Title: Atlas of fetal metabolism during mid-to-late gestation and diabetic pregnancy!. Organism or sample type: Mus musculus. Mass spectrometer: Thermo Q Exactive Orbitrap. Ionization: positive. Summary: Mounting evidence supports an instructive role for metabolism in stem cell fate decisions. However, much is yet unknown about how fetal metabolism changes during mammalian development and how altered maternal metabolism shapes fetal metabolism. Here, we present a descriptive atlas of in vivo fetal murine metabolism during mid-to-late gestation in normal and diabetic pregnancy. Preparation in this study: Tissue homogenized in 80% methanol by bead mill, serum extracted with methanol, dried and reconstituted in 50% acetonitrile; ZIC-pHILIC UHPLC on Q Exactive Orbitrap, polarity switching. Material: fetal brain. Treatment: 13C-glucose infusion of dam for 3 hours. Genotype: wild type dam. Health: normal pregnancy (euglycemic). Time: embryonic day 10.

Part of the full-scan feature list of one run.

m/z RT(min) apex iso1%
340.0404 18.32 4.0e3 -
216.1232 18.32 3.8e3 -
128.9535 18.38 1.0e5 -
212.1282 18.38 4.5e4 8
226.9360 18.38 1.6e4 -
212.0740 18.38 7.9e3 -
118.0733 18.38 5.9e3 -
250.9329 18.38 5.5e3 -
274.9356 18.38 4.8e3 -
184.1332 18.38 4.4e3 -
288.1951 18.38 4.1e3 -
104.0827 18.38 3.7e3 -
298.9212 18.38 3.7e3 -
180.1016 18.38 3.6e3 -
212.0108 18.44 4.4e4 -
140.9713 18.44 2.7e4 -
218.9483 18.44 1.9e4 -
164.9299 18.44 1.4e4 -
202.0683 18.44 1.1e4 -
234.9174 18.44 1.1e4 -
180.9639 18.44 5.7e3 -
140.9589 18.44 4.3e3 -
177.0858 18.44 4.3e3 -
188.0917 18.44 4.0e3 -
524.8560 18.44 3.8e3 -
143.0395 18.50 1.5e5 -
202.9215 18.50 4.5e4 -
186.9438 18.50 4.2e4 13
120.9724 18.50 3.6e4 -
203.9555 18.50 3.2e4 -
262.9376 18.50 8.0e3 -
206.9434 18.50 8.0e3 -
184.9611 18.50 7.4e3 -
296.9173 18.50 6.0e3 -
134.0809 18.50 5.3e3 -
220.9249 18.50 4.9e3 -
299.9558 18.50 4.7e3 -
160.1079 18.50 4.3e3 -
135.0803 18.50 4.1e3 -
248.1695 18.50 4.0e3 -
76.0399 18.56 2.3e4 -
340.9150 18.56 1.8e4 -
228.9505 18.56 9.2e3 -
422.8632 18.56 8.9e3 -
362.8970 18.56 8.4e3 -
306.9278 18.56 6.3e3 -
308.0903 18.56 5.6e3 -
174.1487 18.56 4.4e3 -
330.2014 18.56 4.4e3 -
285.1993 18.56 4.2e3 -
340.0283 18.56 4.2e3 -
100.0397 18.56 4.2e3 -
186.0452 18.56 4.0e3 -
405.1986 18.62 5.0e3 -
161.0920 18.62 3.9e3 -
189.1229 18.62 3.8e3 -
172.1694 18.62 3.4e3 -
142.9480 18.68 2.0e4 -
212.1358 18.68 1.2e4 -
104.0991 18.68 4.8e3 -
225.1227 18.68 4.3e3 -
370.2328 18.68 4.0e3 -
143.0107 18.68 3.4e3 -
212.1800 18.80 1.8e4 -
384.9045 18.80 6.8e3 -
198.9615 18.80 6.2e3 -
212.1764 18.86 5.0e4 -
406.8866 18.86 8.1e3 -
123.0072 18.86 5.1e3 -
129.0910 18.86 4.8e3 -
536.8622 18.86 4.6e3 -
215.0761 18.86 4.4e3 -
187.1075 18.86 4.0e3 -
212.0514 18.92 1.2e4 -
538.8384 18.92 6.4e3 -
137.0808 19.03 4.1e3 -
300.2013 19.03 3.5e3 -
271.0898 19.03 3.3e3 -
212.1258 19.09 2.9e4 -
374.9025 19.09 2.4e4 -
161.0499 19.09 4.9e3 -
112.0508 19.09 3.4e3 -
212.1156 19.15 1.0e4 -
106.9718 19.15 8.1e3 -
212.0703 19.15 7.7e3 -
212.0531 19.21 1.3e4 -
278.9274 19.21 5.0e3 -
212.0657 19.27 1.2e4 -
200.2010 19.27 4.1e3 -
367.9104 19.27 3.5e3 -
212.1293 19.32 4.3e4 -
296.9254 19.32 2.4e4 -
196.9667 19.32 1.3e4 -
102.0133 19.32 7.5e3 -
458.8848 19.32 4.7e3 -
100.0396 19.32 3.6e3 -
254.0631 19.32 3.6e3 -
216.1228 19.32 3.4e3 -
259.9622 19.39 6.1e3 -
212.1200 19.39 5.7e3 -
118.0727 19.45 6.1e3 -
419.8917 19.45 4.8e3 -
359.9211 19.50 8.1e3 -
84.0813 19.50 4.0e3 -
200.9506 19.50 3.8e3 -
212.0585 19.56 3.9e4 9
212.0840 19.56 3.4e4 -
144.0428 19.56 6.6e3 -
187.0962 19.56 4.8e3 -
122.9699 19.56 4.5e3 -
180.1017 19.56 4.0e3 -
140.9589 19.56 4.0e3 -
214.9389 19.56 3.7e3 -
212.0139 19.62 4.5e4 8
212.1739 19.62 3.2e4 -
400.8811 19.62 5.3e3 -
223.9539 19.62 4.5e3 -
352.9198 19.62 4.0e3 -
171.0534 19.62 4.0e3 -
375.9017 19.62 3.8e3 -
104.0595 19.62 3.6e3 -
164.0667 19.68 1.1e5 -
198.0008 19.68 4.1e4 -
166.0642 19.68 1.6e4 -
212.1084 19.68 1.2e4 -
274.9588 19.68 7.5e3 -
179.0103 19.68 6.3e3 -
360.9015 19.68 6.2e3 -
277.9689 19.68 4.5e3 -
258.9281 19.68 4.3e3 -
169.0857 19.68 4.3e3 -
316.9905 19.68 4.2e3 -
421.3210 19.68 4.2e3 -
221.0737 19.68 4.0e3 -
91.0543 19.68 3.8e3 -
103.0869 19.68 3.3e3 -
297.9594 19.74 3.2e4 -
313.9542 19.74 5.2e3 -
220.1773 19.74 4.6e3 -
319.9289 19.74 4.5e3 -
286.2007 19.74 4.2e3 -
428.2743 19.74 4.1e3 -
212.9854 19.74 4.0e3 -
462.8816 19.74 4.0e3 -
178.9560 19.74 3.3e3 -
222.9459 19.80 8.4e3 -
198.1122 19.80 4.9e3 -
239.9318 19.80 3.9e3 -
156.9453 19.80 3.8e3 -
240.9183 19.85 3.9e3 -
300.1939 19.92 4.5e3 -
161.0499 19.92 3.5e3 -
219.9292 19.92 3.4e3 -
163.0327 19.97 1.4e4 -
162.0704 19.97 1.1e4 -
240.0476 19.97 7.4e3 -
284.2941 19.97 4.0e3 -
167.1469 19.97 3.6e3 -
112.0508 19.97 3.5e3 -
72.0814 20.03 3.3e4 -
145.0187 20.03 1.9e4 -
300.9225 20.03 1.3e4 -
261.9455 20.03 7.1e3 -
195.9739 20.03 6.8e3 -
89.1078 20.09 1.5e5 5
104.0991 20.09 4.6e3 -
206.1022 20.09 4.3e3 -
162.9979 20.09 3.6e3 -
257.9669 20.15 7.5e3 -
217.9496 20.15 7.1e3 -
124.0039 20.15 5.8e3 -
212.1785 20.21 4.5e4 -
348.9779 20.21 3.5e3 -
219.9825 20.27 3.7e4 -
445.0543 20.27 3.9e3 -
273.9595 20.33 6.4e4 -
212.1273 20.33 4.5e4 -
165.0673 20.33 1.2e4 -
188.0917 20.33 4.1e3 -
117.0912 20.33 3.4e3 -
245.0195 20.38 8.0e3 -
235.9773 20.38 5.1e3 -
223.9798 20.44 6.1e3 -
321.9121 20.44 6.1e3 -
212.0809 20.50 1.4e4 -
294.0245 20.50 8.4e3 -
100.0396 20.50 4.0e3 -
200.2009 20.50 3.5e3 -
253.9663 20.50 3.5e3 -
471.8820 20.50 3.3e3 -
186.0453 20.50 3.2e3 -
212.1756 20.56 5.3e4 -
269.0040 20.56 1.6e4 -
277.9569 20.56 1.4e4 -
225.1226 20.56 4.2e3 -
82.0143 20.62 5.4e3 -
355.9458 20.62 4.7e3 -
331.9436 20.62 3.7e3 -
224.0756 20.62 3.6e3 -
101.0600 20.62 3.4e3 -
